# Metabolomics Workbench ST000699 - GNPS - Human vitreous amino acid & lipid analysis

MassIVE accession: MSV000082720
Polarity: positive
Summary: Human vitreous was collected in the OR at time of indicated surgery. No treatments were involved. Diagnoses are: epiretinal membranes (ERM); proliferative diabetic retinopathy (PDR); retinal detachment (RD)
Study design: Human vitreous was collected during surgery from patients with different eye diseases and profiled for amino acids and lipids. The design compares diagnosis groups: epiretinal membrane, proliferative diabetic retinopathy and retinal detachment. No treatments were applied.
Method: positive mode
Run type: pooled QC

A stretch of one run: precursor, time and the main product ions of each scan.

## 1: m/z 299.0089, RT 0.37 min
80.9503:20 98.9199:29 104.9932:23 121.0761:25 130.9374:50 135.0027:999 135.0751:22 187.0009:81 216.8299:38 217.0045:51 217.0770:56 217.1138:23 269.1671:39 299.0084:393

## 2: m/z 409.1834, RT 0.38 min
80.9484:22 96.9250:8 104.9924:53 112.8949:34 162.9494:10 186.9946:78 244.9531:152 260.9279:10 268.8290:27 268.9976:128 276.8955:10 292.8790:6 326.9552:8 326.9957:8 327.0413:7 335.1283:6 409.1835:999

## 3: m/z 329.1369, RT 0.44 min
78.9551:17 104.9920:24 120.9669:13 121.0024:82 164.9935:44 231.1039:29 238.1214:7 242.9601:154 246.9241:11 247.0030:23 247.0190:26 247.0760:32 268.9594:10 269.0295:8 269.0862:12 285.0163:34 312.1866:8 329.1364:999

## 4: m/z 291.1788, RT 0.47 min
59.0612:72 118.9455:152 120.9663:486 144.9272:280 145.1244:112 173.0830:511 184.9191:190 209.0691:999 209.1067:596 209.1151:202 221.0891:208 231.0343:71

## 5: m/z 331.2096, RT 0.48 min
87.0466:11 91.0572:32 92.0556:15 92.0694:11 141.0910:9 149.0235:27 150.0242:24 166.9481:10 200.9466:11 206.0898:17 249.0496:148 249.1526:47 249.1705:13 262.9795:58 269.0703:69 271.0212:26 271.1467:13 278.2153:60 287.0104:27 296.2333:62 314.1434:32 331.2075:999

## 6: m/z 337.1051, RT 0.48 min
59.0642:72 116.9948:21 131.0864:11 160.9920:18 255.0968:15 255.1227:108 255.1791:62 269.0013:63 279.0917:124 320.2257:17 337.1048:999

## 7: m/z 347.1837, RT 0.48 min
59.0612:23 98.9875:8 128.9530:39 160.9039:10 201.0422:32 220.9684:136 264.9863:50 265.1242:50 265.1349:37 265.1476:19 287.1342:58 287.1562:52 302.9739:93 302.9933:27 315.0917:14 347.1841:999

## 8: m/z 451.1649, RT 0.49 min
165.0280:31 175.0161:39 187.0083:27 231.0783:30 275.0709:8 313.1094:17 321.0344:26 331.1315:166 377.0861:38 377.1024:43 387.1864:107 387.2202:48 390.9562:19 395.0992:256 433.1476:122 434.1981:30 451.1651:999

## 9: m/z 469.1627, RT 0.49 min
83.0607:43 144.9272:41 147.0186:31 175.0157:51 332.1323:156 377.0894:33 378.1013:166 388.1913:239 396.1086:148 409.1599:367 410.1613:164 434.1588:62 452.1685:999

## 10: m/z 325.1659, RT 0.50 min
88.1165:40 109.0448:114 121.0620:82 123.0791:39 135.0845:74 143.0948:34 149.0562:35 163.0738:59 191.0738:39 195.0974:104 195.1086:45 209.1189:72 220.9659:169 226.1838:48 233.0835:183 235.1339:60 237.1153:82 238.1190:77 262.1019:79 279.1197:284 307.1507:111 325.1699:999

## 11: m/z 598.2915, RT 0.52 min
194.0123:30 195.0896:26 195.1226:25 212.0194:668 212.1174:999 212.1624:50 387.1837:82 409.1661:113 410.1573:29 425.1421:85 428.1481:37 521.2005:32 554.0239:25

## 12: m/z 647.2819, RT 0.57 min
233.0799:172 409.1611:999 415.2146:47 416.2197:36 425.1461:48 433.2438:73 437.1870:552 453.1631:309 535.1668:54 647.2902:89
